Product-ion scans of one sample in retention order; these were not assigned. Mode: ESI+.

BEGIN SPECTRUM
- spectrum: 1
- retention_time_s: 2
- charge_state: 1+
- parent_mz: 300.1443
ProductMz, int (%)
100.0468, 16
106.0861, 14
121.0847, 9
135.9270, 25
136.9454, 8
161.1679, 8
168.0082, 40
202.9692, 11
212.1338, 8
215.1519, 11
228.0912, 10
239.2150, 10
239.9350, 15
242.1412, 10
256.2213, 8
268.2814, 19
272.1806, 28
283.2173, 100
END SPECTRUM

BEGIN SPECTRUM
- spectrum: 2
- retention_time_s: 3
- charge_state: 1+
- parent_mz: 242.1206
ProductMz, int (%)
116.0078, 6
122.0916, 11
127.9860, 5
164.1973, 5
164.8392, 7
170.0241, 21
177.9931, 14
181.9947, 90
182.8801, 5
184.0526, 24
195.1684, 9
196.1520, 16
199.0914, 10
200.0877, 11
201.1117, 21
206.9876, 7
224.0061, 100
225.1825, 61
END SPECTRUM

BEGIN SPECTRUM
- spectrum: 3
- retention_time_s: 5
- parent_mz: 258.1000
ProductMz, int (%)
98.9718, 58
138.1839, 3
138.9605, 4
142.1225, 27
153.0824, 8
173.1712, 7
175.2178, 14
185.9955, 24
194.1601, 3
196.1840, 4
198.0300, 3
199.1073, 3
200.2489, 6
215.2519, 8
216.9077, 21
223.1631, 14
240.0310, 35
241.1039, 100
END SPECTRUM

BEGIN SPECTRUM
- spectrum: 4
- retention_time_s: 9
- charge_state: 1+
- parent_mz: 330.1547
ProductMz, int (%)
145.1318, 6
147.1259, 3
185.9531, 25
187.0273, 3
207.0394, 100
243.0107, 4
253.1200, 6
256.0192, 9
258.0500, 5
269.0804, 4
270.1020, 12
271.1543, 7
272.1755, 9
284.0343, 3
293.1252, 3
295.1908, 3
312.2365, 18
313.0751, 20
END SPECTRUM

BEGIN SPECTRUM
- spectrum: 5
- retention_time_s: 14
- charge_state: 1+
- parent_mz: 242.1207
ProductMz, int (%)
88.1112, 8
106.0785, 7
124.1375, 11
134.9943, 3
139.9684, 8
157.0056, 3
169.1624, 18
181.1792, 2
182.1071, 33
183.0694, 7
196.1601, 3
199.1307, 2
201.0882, 6
201.9239, 4
207.2198, 2
214.1402, 2
224.1384, 100
225.0599, 30
END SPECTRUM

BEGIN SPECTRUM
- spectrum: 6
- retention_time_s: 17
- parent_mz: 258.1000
ProductMz, int (%)
93.0249, 6
98.9960, 48
110.0153, 5
146.0360, 6
154.9389, 5
165.1167, 5
198.2354, 8
199.0918, 7
202.0125, 5
212.0870, 3
213.0302, 4
214.1412, 8
216.2500, 9
216.9149, 17
223.0472, 11
230.1641, 6
240.1201, 44
241.1014, 100
END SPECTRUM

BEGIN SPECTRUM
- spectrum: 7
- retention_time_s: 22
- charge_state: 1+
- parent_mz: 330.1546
ProductMz, int (%)
142.0103, 3
145.1322, 13
179.2059, 3
185.9954, 45
196.2010, 3
198.1793, 8
207.0966, 100
244.9862, 4
258.1999, 11
267.1511, 7
269.1554, 5
270.1426, 7
272.2171, 8
288.1644, 4
288.9989, 9
295.1686, 4
312.2684, 17
313.2300, 18
END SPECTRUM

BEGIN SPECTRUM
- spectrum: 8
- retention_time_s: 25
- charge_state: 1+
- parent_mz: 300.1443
ProductMz, int (%)
124.1597, 18
128.1166, 10
157.0842, 10
171.1940, 14
180.9987, 12
197.1006, 9
198.2010, 16
199.2034, 9
223.0221, 9
238.0238, 9
242.1645, 13
258.0954, 12
265.1258, 12
268.2050, 29
271.2586, 12
281.2741, 8
282.1874, 96
283.1514, 100
END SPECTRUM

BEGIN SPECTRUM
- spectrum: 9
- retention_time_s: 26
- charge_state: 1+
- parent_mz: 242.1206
ProductMz, int (%)
86.0881, 16
110.1087, 7
117.0380, 8
126.0735, 8
130.1584, 15
156.1248, 14
166.0874, 7
169.1100, 21
178.1947, 19
182.0266, 37
183.0239, 23
185.0856, 10
195.7926, 29
201.1275, 7
206.2215, 30
213.7497, 8
224.1928, 100
225.0648, 38
END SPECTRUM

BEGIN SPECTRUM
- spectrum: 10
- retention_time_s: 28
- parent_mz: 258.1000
ProductMz, int (%)
98.9148, 46
153.1906, 5
183.0650, 8
184.1542, 5
186.0665, 16
188.1448, 5
198.1460, 6
199.0394, 8
204.9763, 5
212.2047, 14
214.1261, 9
216.8424, 21
222.1229, 6
223.1614, 12
230.0299, 14
240.2148, 100
241.1254, 93
258.0996, 14
END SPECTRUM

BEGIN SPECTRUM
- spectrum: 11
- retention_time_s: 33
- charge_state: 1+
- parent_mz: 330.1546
ProductMz, int (%)
101.0927, 5
124.1323, 5
145.0624, 17
165.1345, 4
186.1668, 31
187.1477, 5
199.9478, 5
203.2505, 3
207.0339, 100
229.1516, 3
235.2353, 3
256.8474, 5
270.3332, 16
272.2245, 10
295.1691, 4
299.1896, 5
312.3510, 20
313.2312, 27
END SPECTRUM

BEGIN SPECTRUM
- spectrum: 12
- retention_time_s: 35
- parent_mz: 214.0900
ProductMz, int (%)
88.1132, 67
97.0312, 7
99.1177, 11
106.1201, 3
111.9251, 4
132.0337, 21
135.8568, 9
142.1727, 18
153.1425, 14
156.0143, 3
158.1010, 21
168.0135, 12
171.0234, 13
172.2048, 38
179.2039, 11
186.1823, 23
196.1205, 100
197.0244, 30
END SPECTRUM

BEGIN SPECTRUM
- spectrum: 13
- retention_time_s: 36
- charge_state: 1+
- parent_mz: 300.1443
ProductMz, int (%)
106.1292, 8
137.0971, 18
145.0420, 14
145.9803, 8
155.0785, 11
160.1608, 10
167.9944, 18
185.1674, 16
199.1607, 16
210.1663, 9
240.1468, 24
254.2127, 11
255.2697, 22
259.1320, 11
264.2332, 11
281.2886, 12
282.2663, 91
283.1589, 100
END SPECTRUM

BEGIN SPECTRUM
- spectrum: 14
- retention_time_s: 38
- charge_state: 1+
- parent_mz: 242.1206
ProductMz, int (%)
113.0642, 5
119.1192, 8
123.0660, 4
134.0240, 6
159.1588, 11
165.1668, 6
168.0772, 19
168.9436, 24
182.0339, 43
198.2122, 4
199.1946, 4
199.9879, 13
200.9523, 9
207.1423, 7
211.2342, 13
224.0841, 100
225.1329, 15
240.0532, 5
END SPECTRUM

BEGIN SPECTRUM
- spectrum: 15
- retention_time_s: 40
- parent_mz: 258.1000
ProductMz, int (%)
98.9696, 57
101.9927, 4
127.9788, 4
136.9029, 5
152.8557, 3
158.0744, 5
170.1226, 4
184.0018, 11
186.0410, 11
196.1917, 8
199.0361, 5
200.1668, 7
213.1843, 10
216.1253, 7
217.0148, 17
225.1613, 4
240.1026, 21
241.1243, 100
END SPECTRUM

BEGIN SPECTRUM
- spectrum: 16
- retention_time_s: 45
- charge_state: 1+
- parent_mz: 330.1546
ProductMz, int (%)
122.9699, 7
144.8803, 10
183.1104, 4
186.1003, 40
206.9868, 100
239.1096, 5
244.8853, 6
253.1894, 4
258.1701, 5
270.1101, 8
271.1643, 8
272.0488, 13
285.3172, 8
294.2307, 4
295.1936, 8
300.1402, 5
312.2118, 22
313.1383, 35
END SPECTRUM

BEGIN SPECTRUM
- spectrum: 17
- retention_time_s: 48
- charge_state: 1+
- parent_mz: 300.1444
ProductMz, int (%)
139.0510, 15
151.1742, 6
156.1342, 7
164.9371, 12
168.0190, 8
190.1832, 11
194.1624, 8
202.8102, 6
227.2496, 39
228.1609, 10
236.8662, 15
254.1121, 17
259.0257, 10
265.1273, 9
273.2017, 15
281.3425, 11
282.2525, 61
283.1817, 100
END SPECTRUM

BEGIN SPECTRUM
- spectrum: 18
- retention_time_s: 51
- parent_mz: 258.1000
ProductMz, int (%)
99.0451, 27
133.0914, 6
159.0122, 2
168.0031, 3
171.2022, 3
180.1566, 2
182.0529, 12
184.9697, 4
186.1100, 3
197.0416, 2
200.0181, 9
209.2244, 4
213.1394, 6
223.1914, 8
239.2653, 3
240.1048, 26
241.2332, 100
241.9522, 7
END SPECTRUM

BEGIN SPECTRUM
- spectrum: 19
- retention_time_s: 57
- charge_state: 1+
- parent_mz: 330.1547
ProductMz, int (%)
123.0785, 3
144.9474, 4
151.1499, 6
185.9909, 38
187.0215, 9
207.1542, 100
211.2256, 4
231.8122, 7
258.2967, 9
267.0056, 9
270.0446, 7
272.1649, 9
284.3108, 4
289.0892, 6
295.2079, 4
311.1640, 10
312.1489, 11
313.0899, 40
END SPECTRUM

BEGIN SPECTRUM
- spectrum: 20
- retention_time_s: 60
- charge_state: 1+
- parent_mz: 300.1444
ProductMz, int (%)
123.9442, 9
137.0956, 10
138.0818, 6
142.1699, 7
160.1081, 6
168.0853, 14
180.9961, 7
224.9277, 12
240.0197, 6
241.0427, 9
242.1434, 16
254.1489, 19
255.2548, 6
268.1107, 18
269.1938, 12
270.1388, 6
281.1752, 6
283.2603, 100
END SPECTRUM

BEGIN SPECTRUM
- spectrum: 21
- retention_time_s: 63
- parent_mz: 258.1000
ProductMz, int (%)
88.0439, 4
99.0202, 39
100.1107, 3
107.0903, 7
161.2036, 6
169.1844, 6
172.8401, 5
179.0768, 4
199.0914, 5
212.1629, 9
213.0395, 7
216.8921, 14
220.0422, 5
223.2659, 8
226.0216, 3
234.8623, 3
240.0370, 54
241.0993, 100
END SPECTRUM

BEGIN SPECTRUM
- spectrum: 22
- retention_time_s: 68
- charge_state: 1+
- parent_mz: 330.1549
ProductMz, int (%)
123.0509, 3
134.9852, 4
145.0995, 4
162.1175, 5
165.0625, 4
174.9575, 3
184.0190, 4
186.0020, 26
186.9916, 5
207.0991, 100
218.0677, 3
250.2278, 3
259.2306, 3
267.0103, 7
272.1586, 7
295.1135, 7
312.3350, 6
313.0143, 26
END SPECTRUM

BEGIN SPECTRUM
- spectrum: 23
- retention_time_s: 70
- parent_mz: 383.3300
ProductMz, int (%)
95.0423, 2
122.9370, 3
156.9656, 5
163.1545, 4
165.0837, 3
211.0383, 2
213.2050, 4
247.1355, 3
253.1722, 5
262.8725, 5
284.9440, 43
295.1486, 2
309.0262, 3
322.9838, 4
327.1549, 3
347.2568, 3
364.9655, 100
366.0781, 8
END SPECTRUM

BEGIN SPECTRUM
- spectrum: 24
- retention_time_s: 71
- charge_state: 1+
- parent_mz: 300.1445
ProductMz, int (%)
122.1058, 7
137.9725, 3
142.9258, 10
147.0361, 6
177.1748, 3
181.8862, 4
182.9647, 5
197.0093, 8
212.0247, 6
213.2356, 10
214.8793, 5
216.0964, 4
239.2409, 3
239.9436, 10
265.1174, 6
268.2668, 4
282.1189, 49
283.0310, 100
END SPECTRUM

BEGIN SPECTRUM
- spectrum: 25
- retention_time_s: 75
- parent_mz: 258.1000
ProductMz, int (%)
97.0058, 7
98.0196, 6
98.9594, 64
106.0744, 7
125.0776, 5
126.9736, 14
169.8434, 7
176.1650, 12
181.0230, 7
182.2316, 8
183.0815, 8
198.0499, 11
200.1700, 5
205.1834, 14
212.1069, 13
217.0241, 15
240.1768, 100
241.1367, 87
END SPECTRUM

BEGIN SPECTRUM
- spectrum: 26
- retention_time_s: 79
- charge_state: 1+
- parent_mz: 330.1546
ProductMz, int (%)
136.9543, 4
145.0528, 10
165.0611, 4
183.2070, 8
185.9871, 17
207.0665, 100
244.8266, 5
253.7937, 11
255.2209, 4
256.2462, 7
257.9998, 6
266.7986, 6
271.1398, 4
272.1602, 17
284.1804, 4
295.1743, 8
312.1148, 20
313.0797, 20
END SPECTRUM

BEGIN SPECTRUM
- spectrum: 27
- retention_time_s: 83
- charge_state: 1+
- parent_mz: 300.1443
ProductMz, int (%)
106.0468, 5
137.1436, 6
164.8443, 7
167.9489, 9
208.0964, 5
216.0190, 7
223.1705, 6
225.8829, 6
228.0965, 9
230.7994, 4
236.1616, 8
243.1645, 6
252.9485, 8
254.1998, 24
255.1708, 9
270.1711, 10
282.1311, 77
283.0645, 100
END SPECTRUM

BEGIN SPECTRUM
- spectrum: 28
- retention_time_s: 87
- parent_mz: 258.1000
ProductMz, int (%)
98.9126, 48
109.0775, 5
136.9678, 4
145.9823, 10
168.1272, 4
179.0211, 6
181.1388, 8
198.0055, 11
199.0847, 7
200.1845, 5
213.0936, 9
214.7643, 5
216.9526, 28
221.9709, 10
223.1345, 5
226.1354, 11
239.2993, 7
241.1288, 100
END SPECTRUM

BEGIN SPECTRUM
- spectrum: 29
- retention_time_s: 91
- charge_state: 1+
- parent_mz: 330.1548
ProductMz, int (%)
136.9048, 5
145.1154, 15
146.0833, 5
169.2148, 3
183.1964, 5
186.0661, 35
206.2072, 4
207.0739, 100
253.2069, 3
268.3261, 4
269.8807, 3
271.1633, 3
272.1251, 13
288.8441, 6
295.1295, 9
311.3870, 4
312.2108, 13
313.1441, 13
END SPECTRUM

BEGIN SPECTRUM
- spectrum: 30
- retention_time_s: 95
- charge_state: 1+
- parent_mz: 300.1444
ProductMz, int (%)
94.1108, 5
110.9271, 4
132.1334, 7
149.1248, 5
157.0043, 8
167.9055, 18
172.1378, 4
232.1122, 6
240.1409, 7
241.0976, 12
254.2219, 14
257.1379, 7
258.1168, 13
258.9998, 9
282.1620, 100
283.0884, 69
286.1683, 5
290.9052, 6
END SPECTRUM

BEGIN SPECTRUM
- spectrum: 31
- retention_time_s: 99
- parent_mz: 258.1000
ProductMz, int (%)
99.0522, 57
104.1225, 7
106.0832, 5
107.1239, 6
128.0653, 7
138.0913, 3
153.1357, 3
156.0938, 3
157.9822, 5
168.0466, 3
201.2515, 5
212.1581, 14
216.9275, 14
221.9881, 3
230.1943, 8
240.1288, 47
241.1544, 100
248.8179, 8
END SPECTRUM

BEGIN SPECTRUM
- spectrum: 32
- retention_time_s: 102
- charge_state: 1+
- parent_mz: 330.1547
ProductMz, int (%)
124.0298, 4
145.0778, 5
185.9703, 33
196.1744, 4
207.0498, 100
209.9594, 4
231.0296, 4
245.1423, 8
251.0038, 3
253.2003, 5
254.0383, 4
258.1189, 9
266.8753, 5
270.0496, 4
272.0567, 17
295.1442, 11
311.9834, 21
313.0611, 23
END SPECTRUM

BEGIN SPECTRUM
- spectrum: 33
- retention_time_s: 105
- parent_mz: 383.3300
ProductMz, int (%)
134.9737, 3
137.0501, 5
145.0668, 8
157.0784, 5
161.0267, 3
163.0276, 8
229.1822, 6
239.2213, 2
247.1419, 6
253.2764, 3
263.1673, 6
271.1137, 3
284.8701, 41
295.1940, 4
321.0983, 2
322.7527, 6
365.0144, 100
366.1630, 15
END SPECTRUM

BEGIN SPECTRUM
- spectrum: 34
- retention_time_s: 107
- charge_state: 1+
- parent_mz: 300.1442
ProductMz, int (%)
99.0188, 5
114.0112, 3
139.8522, 4
143.1295, 4
167.9389, 9
172.0316, 5
206.0201, 5
222.1849, 5
226.1486, 13
236.2518, 4
237.0327, 7
240.1634, 6
241.1120, 4
256.3164, 5
271.1618, 5
272.3411, 7
282.1784, 48
283.1205, 100
END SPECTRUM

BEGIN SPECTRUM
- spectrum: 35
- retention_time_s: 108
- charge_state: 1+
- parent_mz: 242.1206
ProductMz, int (%)
115.0956, 5
123.1390, 14
134.9679, 6
137.1746, 8
152.1243, 16
165.9645, 11
181.0876, 12
182.1096, 68
182.9359, 6
184.1400, 10
196.8519, 16
199.7754, 6
200.8968, 15
206.2299, 7
207.2000, 10
214.2119, 12
223.9843, 100
225.2369, 66
END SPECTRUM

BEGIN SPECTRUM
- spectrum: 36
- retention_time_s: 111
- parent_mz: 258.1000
ProductMz, int (%)
97.1188, 11
99.0111, 98
120.9197, 5
135.9409, 5
141.0495, 15
157.9252, 7
160.1002, 12
173.0885, 9
184.8412, 5
195.1998, 20
197.0951, 9
198.2457, 10
217.1982, 30
221.9249, 6
223.2085, 30
230.1254, 11
240.2541, 44
241.2134, 100
END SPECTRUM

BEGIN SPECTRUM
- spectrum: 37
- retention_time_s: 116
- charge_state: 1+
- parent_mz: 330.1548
ProductMz, int (%)
145.0263, 9
186.0285, 16
187.0296, 6
207.0422, 100
253.1450, 4
255.0872, 5
258.0711, 6
259.0686, 4
265.1646, 4
266.9634, 5
268.2192, 4
270.1873, 7
271.1058, 6
272.0578, 9
287.9702, 7
295.1459, 5
312.1831, 15
313.1166, 21
END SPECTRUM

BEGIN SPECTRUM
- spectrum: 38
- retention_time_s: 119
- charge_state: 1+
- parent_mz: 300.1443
ProductMz, int (%)
123.1231, 12
155.9396, 6
157.1199, 6
164.7952, 9
168.0235, 9
184.0972, 7
198.0123, 7
232.0706, 8
237.2342, 6
241.0510, 16
255.1798, 9
258.0858, 15
258.8446, 13
265.1740, 9
270.0440, 7
271.9848, 10
282.1874, 70
283.0470, 100
END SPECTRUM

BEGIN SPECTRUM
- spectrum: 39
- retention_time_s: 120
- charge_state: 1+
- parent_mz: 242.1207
ProductMz, int (%)
109.0062, 16
128.0599, 10
136.1099, 9
136.9946, 7
179.0194, 5
180.8315, 9
182.0356, 60
183.0484, 10
195.2003, 7
196.2450, 15
196.9636, 10
199.2307, 28
200.7924, 13
207.2639, 6
212.1876, 13
224.0061, 100
224.8814, 65
239.0275, 13
END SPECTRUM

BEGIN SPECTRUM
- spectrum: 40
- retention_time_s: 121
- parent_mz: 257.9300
ProductMz, int (%)
99.0617, 11
113.0767, 6
142.0986, 9
162.1653, 5
169.1361, 10
186.0657, 14
207.0687, 7
212.1433, 15
213.9134, 12
216.8347, 13
223.0707, 8
228.1056, 5
230.8752, 5
238.1292, 8
238.9696, 6
240.1673, 41
241.1280, 100
241.9937, 7
END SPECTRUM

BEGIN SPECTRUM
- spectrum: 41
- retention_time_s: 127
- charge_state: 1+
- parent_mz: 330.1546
ProductMz, int (%)
145.0098, 14
169.1686, 3
186.0029, 28
187.0678, 3
207.0980, 100
216.1322, 4
226.7484, 3
258.1129, 10
259.1890, 10
268.2241, 4
269.0156, 3
270.8156, 3
272.1595, 7
284.3102, 5
287.0182, 3
300.7000, 4
312.1179, 11
313.2181, 31
END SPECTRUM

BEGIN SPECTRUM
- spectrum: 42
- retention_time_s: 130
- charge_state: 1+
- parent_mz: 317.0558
ProductMz, int (%)
113.0319, 2
219.2198, 2
256.1879, 11
270.9077, 100
272.1235, 8
282.0941, 2
289.0072, 46
289.9976, 4
298.9711, 92
300.0419, 2
END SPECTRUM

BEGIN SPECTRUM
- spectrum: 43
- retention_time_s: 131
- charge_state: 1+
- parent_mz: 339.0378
ProductMz, int (%)
98.9663, 2
123.1188, 2
165.0974, 4
171.0815, 2
175.1806, 1
241.1407, 1
251.2379, 3
265.2132, 2
279.0895, 3
281.0109, 100
283.2486, 1
293.1151, 7
296.2818, 2
303.2900, 2
311.0433, 47
320.2645, 2
321.2219, 30
322.2997, 2
END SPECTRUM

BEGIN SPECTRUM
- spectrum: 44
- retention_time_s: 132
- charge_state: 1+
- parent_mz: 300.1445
ProductMz, int (%)
165.9852, 6
219.1768, 17
223.1922, 16
228.0117, 6
237.0751, 40
240.1523, 11
244.1379, 8
254.0964, 18
256.0622, 41
258.1270, 8
264.1153, 7
265.0387, 17
269.0010, 58
272.0664, 16
274.1349, 9
281.2737, 5
282.0691, 90
282.9922, 100
END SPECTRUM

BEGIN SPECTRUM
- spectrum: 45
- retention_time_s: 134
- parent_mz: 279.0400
ProductMz, int (%)
148.9584, 2
153.0601, 1
183.0099, 53
197.0847, 53
201.0221, 71
205.0414, 5
215.0434, 92
228.9897, 17
243.0113, 21
246.9707, 60
261.0071, 100
262.0901, 1
END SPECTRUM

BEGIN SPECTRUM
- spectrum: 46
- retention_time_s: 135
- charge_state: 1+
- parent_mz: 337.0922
ProductMz, int (%)
123.0702, 4
142.9991, 5
163.0168, 7
164.9700, 6
175.0652, 3
239.1414, 4
263.2355, 7
277.1432, 4
277.9926, 13
279.2656, 6
291.1283, 10
293.0370, 9
294.1028, 11
301.0956, 30
301.9768, 4
305.1105, 7
309.0668, 5
319.1448, 100
END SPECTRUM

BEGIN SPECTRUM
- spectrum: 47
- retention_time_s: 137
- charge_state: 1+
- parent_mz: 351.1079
ProductMz, int (%)
140.0909, 12
171.1338, 23
179.0496, 12
191.1316, 18
193.2459, 30
210.2557, 92
211.1607, 59
217.2079, 17
239.1815, 12
245.1612, 14
273.3301, 16
293.1697, 48
303.3281, 14
309.2666, 21
319.1548, 37
332.2717, 66
333.3145, 100
334.3521, 15
END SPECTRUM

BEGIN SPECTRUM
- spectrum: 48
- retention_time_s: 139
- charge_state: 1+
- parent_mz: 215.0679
ProductMz, int (%)
71.0682, 6
83.0492, 17
96.9864, 10
101.0025, 25
118.9483, 100
136.9859, 3
164.9700, 11
182.9619, 3
184.9587, 2
196.9922, 4
END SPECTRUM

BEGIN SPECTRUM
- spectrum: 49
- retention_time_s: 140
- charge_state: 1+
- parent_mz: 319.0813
ProductMz, int (%)
149.1687, 4
151.0295, 6
160.9777, 6
183.0225, 14
191.1369, 15
193.0321, 5
213.0503, 4
241.2222, 16
257.2910, 4
258.2040, 7
258.9995, 8
263.2074, 4
272.9445, 7
283.2748, 12
287.0750, 5
300.0772, 5
301.0883, 68
302.0490, 100
END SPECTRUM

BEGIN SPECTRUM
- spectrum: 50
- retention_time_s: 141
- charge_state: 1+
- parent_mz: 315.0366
ProductMz, int (%)
118.9453, 1
159.1201, 1
187.1473, 3
188.9261, 1
191.0314, 1
219.0453, 9
241.1241, 1
254.1712, 6
255.0528, 2
282.9120, 100
283.9557, 5
287.1564, 7
296.9995, 16
300.2125, 1
END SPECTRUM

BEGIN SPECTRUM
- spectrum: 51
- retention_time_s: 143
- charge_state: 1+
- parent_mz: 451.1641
ProductMz, int (%)
331.0250, 4
338.9792, 1
376.9894, 1
387.0807, 43
394.9671, 100
433.0381, 40
END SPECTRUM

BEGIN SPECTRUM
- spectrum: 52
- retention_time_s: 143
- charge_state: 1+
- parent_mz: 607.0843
ProductMz, int (%)
99.1312, 2
277.1305, 17
278.1346, 2
283.0115, 4
290.3499, 2
309.1210, 100
310.1207, 3
315.0369, 87
321.1203, 26
322.1162, 2
361.0202, 3
479.3518, 2
520.3278, 2
541.8362, 2
END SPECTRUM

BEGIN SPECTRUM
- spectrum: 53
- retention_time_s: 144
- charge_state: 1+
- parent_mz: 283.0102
ProductMz, int (%)
89.0122, 62
131.0218, 1
132.9579, 100
175.1371, 1
177.0074, 95
187.0472, 1
195.1172, 14
221.0938, 11
223.1314, 3
227.1234, 2
237.0789, 2
239.0406, 14
241.0131, 3
247.1921, 2
250.8008, 1
255.1470, 2
264.2612, 3
265.1110, 25
END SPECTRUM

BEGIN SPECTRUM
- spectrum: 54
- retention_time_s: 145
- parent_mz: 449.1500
ProductMz, int (%)
260.9924, 5
337.0236, 31
393.0863, 100
449.1477, 15
END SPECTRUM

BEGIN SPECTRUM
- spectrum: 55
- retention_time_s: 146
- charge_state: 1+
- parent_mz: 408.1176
ProductMz, int (%)
97.0047, 6
101.0594, 1
114.0662, 4
116.0705, 100
119.0703, 3
167.0466, 3
197.0573, 23
215.0680, 28
243.0182, 7
293.0555, 4
END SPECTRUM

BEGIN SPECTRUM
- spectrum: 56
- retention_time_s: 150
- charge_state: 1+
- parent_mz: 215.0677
ProductMz, int (%)
71.0290, 6
82.9854, 18
96.8801, 9
100.9862, 25
118.9478, 100
136.9406, 3
164.9124, 11
182.9521, 4
184.9255, 2
196.9638, 3
END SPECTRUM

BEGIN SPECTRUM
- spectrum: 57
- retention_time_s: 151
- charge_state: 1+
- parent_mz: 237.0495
ProductMz, int (%)
104.0413, 21
109.0803, 2
118.9629, 20
123.0212, 6
140.8822, 6
160.0517, 2
164.2036, 3
171.1179, 5
172.2140, 4
179.2072, 8
193.2034, 3
194.0508, 3
200.9612, 6
205.0363, 100
209.1249, 2
217.9165, 4
219.2213, 26
220.0661, 3
END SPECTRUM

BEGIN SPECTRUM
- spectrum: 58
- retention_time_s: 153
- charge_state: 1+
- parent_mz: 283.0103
ProductMz, int (%)
88.9886, 55
124.9280, 1
131.0245, 1
132.9455, 100
151.1809, 3
165.1571, 1
177.0949, 75
185.2365, 3
191.1961, 1
195.1243, 20
207.0338, 5
209.1586, 4
221.2685, 6
223.0493, 5
237.1674, 6
239.1117, 15
265.1589, 22
266.1357, 4
END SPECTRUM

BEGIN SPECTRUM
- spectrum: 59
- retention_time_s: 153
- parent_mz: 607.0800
ProductMz, int (%)
96.9724, 3
122.8871, 3
125.9084, 3
169.8419, 4
219.8747, 3
262.2484, 3
268.7398, 4
274.7583, 4
277.1317, 11
282.0887, 3
290.9921, 4
309.1210, 100
315.0371, 93
321.1216, 28
338.6731, 3
464.0210, 3
574.6105, 3
END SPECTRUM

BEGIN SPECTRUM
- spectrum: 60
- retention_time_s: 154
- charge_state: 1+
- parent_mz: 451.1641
ProductMz, int (%)
236.9877, 6
331.0831, 4
339.0053, 1
377.1158, 2
387.1080, 48
391.0060, 1
395.0144, 100
433.0580, 46
END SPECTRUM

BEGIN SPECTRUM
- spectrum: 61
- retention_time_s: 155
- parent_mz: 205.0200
ProductMz, int (%)
84.9664, 1
96.9899, 1
100.9832, 2
104.0976, 9
116.0492, 1
134.9820, 2
143.9772, 2
145.0442, 4
147.1144, 1
149.0633, 19
161.0727, 3
172.0282, 1
173.1196, 3
187.1339, 21
188.0231, 100
189.0517, 1
END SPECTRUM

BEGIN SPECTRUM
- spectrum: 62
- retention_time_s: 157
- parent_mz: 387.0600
ProductMz, int (%)
128.9535, 3
140.9687, 6
164.9296, 2
196.9956, 1
205.0236, 100
222.9671, 1
227.0056, 22
237.0491, 2
255.1205, 2
272.9660, 1
274.9827, 1
299.0052, 3
304.9924, 31
306.8523, 4
309.0094, 1
331.0315, 39
331.1283, 2
387.0591, 1
END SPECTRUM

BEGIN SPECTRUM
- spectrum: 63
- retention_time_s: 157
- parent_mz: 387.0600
ProductMz, int (%)
204.9996, 100
255.2160, 2
305.0000, 20
309.0442, 4
331.0603, 43
351.2605, 2
354.9423, 8
368.7710, 2
369.3964, 4
END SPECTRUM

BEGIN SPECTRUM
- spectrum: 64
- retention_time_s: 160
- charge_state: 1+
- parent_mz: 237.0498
ProductMz, int (%)
104.0798, 10
118.9920, 18
123.0494, 2
128.9408, 2
146.1198, 6
158.9899, 3
161.1649, 2
163.0672, 19
164.0567, 2
167.1102, 2
177.1252, 5
191.1871, 4
197.8125, 3
204.2553, 4
205.0337, 100
209.2223, 2
211.0788, 2
219.2087, 17
END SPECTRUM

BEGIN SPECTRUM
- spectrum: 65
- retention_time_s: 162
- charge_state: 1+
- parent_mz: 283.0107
ProductMz, int (%)
89.0515, 43
133.0519, 100
149.0107, 8
160.9974, 9
165.2030, 21
176.0793, 16
177.0370, 97
201.0057, 57
207.1255, 9
209.1304, 8
223.1053, 25
224.0825, 12
238.0882, 12
239.1435, 41
241.0423, 13
251.1686, 20
265.1605, 58
266.1107, 28
END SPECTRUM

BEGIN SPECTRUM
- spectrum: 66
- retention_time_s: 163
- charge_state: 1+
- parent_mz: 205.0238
ProductMz, int (%)
88.0547, 6
97.0083, 6
99.9639, 2
101.9618, 2
104.0635, 26
115.8865, 6
131.0428, 10
143.1237, 1
145.1857, 7
148.9691, 35
161.0301, 6
163.1055, 13
168.9548, 2
172.0448, 4
173.0833, 18
187.1102, 17
188.0718, 100
189.1078, 2
END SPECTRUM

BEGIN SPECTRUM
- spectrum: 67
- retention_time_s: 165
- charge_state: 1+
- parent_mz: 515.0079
ProductMz, int (%)
104.9921, 33
128.9534, 2
186.9954, 100
268.9164, 5
268.9986, 49
END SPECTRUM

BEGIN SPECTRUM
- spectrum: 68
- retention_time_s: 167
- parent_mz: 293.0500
ProductMz, int (%)
128.9103, 100
180.9896, 2
195.1160, 2
197.0812, 39
211.1180, 12
215.0129, 70
215.8054, 2
229.0928, 2
233.1987, 6
235.1588, 2
237.1477, 3
243.0573, 11
250.7518, 2
257.3061, 2
261.0445, 92
274.0925, 2
275.0981, 52
275.7838, 2
END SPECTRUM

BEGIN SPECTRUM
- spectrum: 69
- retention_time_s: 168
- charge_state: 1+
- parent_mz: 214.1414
ProductMz, int (%)
99.0730, 18
109.0665, 12
122.0676, 11
130.1138, 11
141.9808, 43
146.1201, 31
154.1054, 9
155.0622, 9
157.8665, 28
168.1301, 17
171.0995, 9
182.1194, 34
184.2003, 23
195.0050, 7
196.0622, 100
197.2177, 61
END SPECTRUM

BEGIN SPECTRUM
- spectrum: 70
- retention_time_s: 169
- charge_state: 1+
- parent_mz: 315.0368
ProductMz, int (%)
123.0723, 7
138.0586, 16
139.1241, 11
155.0062, 13
170.0360, 18
187.1281, 24
196.2188, 7
213.1364, 6
217.1851, 7
233.1250, 7
254.2563, 28
255.1532, 28
256.1509, 15
269.1973, 9
283.1730, 100
287.1096, 7
297.2318, 34
298.2985, 6
END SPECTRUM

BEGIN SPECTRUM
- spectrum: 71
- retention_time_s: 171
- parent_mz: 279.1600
ProductMz, int (%)
97.0047, 4
115.8588, 2
116.9474, 2
119.0704, 3
120.9667, 5
123.1173, 3
149.0233, 100
153.0311, 3
159.0800, 3
183.0419, 12
197.0570, 8
201.0532, 12
215.0676, 7
219.1350, 3
229.0022, 4
243.2527, 2
END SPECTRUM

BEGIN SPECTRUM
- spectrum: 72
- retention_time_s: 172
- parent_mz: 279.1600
ProductMz, int (%)
148.9964, 28
167.0421, 2
183.1823, 4
191.1637, 1
197.1656, 5
201.0482, 5
205.0728, 100
205.9081, 2
215.0810, 5
219.1544, 1
221.1388, 2
223.1079, 1
229.0049, 1
233.1541, 1
243.0366, 3
247.1141, 3
251.2505, 3
261.0881, 19
END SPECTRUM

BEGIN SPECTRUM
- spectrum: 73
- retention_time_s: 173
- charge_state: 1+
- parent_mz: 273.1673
ProductMz, int (%)
123.0612, 8
133.0174, 29
138.0924, 5
141.0913, 5
145.0804, 10
159.1548, 6
171.2106, 6
189.0177, 5
203.1411, 5
205.1091, 7
209.1425, 10
213.2209, 10
215.1915, 15
227.2506, 33
241.1359, 10
255.1708, 100
256.1860, 17
257.1362, 5
END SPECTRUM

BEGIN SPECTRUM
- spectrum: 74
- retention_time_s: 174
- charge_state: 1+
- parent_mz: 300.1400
ProductMz, int (%)
85.0677, 7
104.1242, 3
139.1642, 6
168.1408, 4
182.0160, 3
205.1607, 3
225.9483, 2
230.1407, 3
241.1326, 65
242.1506, 4
254.2528, 2
256.2028, 3
259.2919, 4
265.1436, 4
268.1931, 3
272.2132, 2
282.1566, 29
283.0993, 100
END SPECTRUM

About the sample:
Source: Homo sapiens
Acquired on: LTQ Velos ETD
Run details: method: LC-MS/MS lipidomics positive mode; material: blood plasma; clinical group: undiagnosed disease network participant (proband or relative)
Title: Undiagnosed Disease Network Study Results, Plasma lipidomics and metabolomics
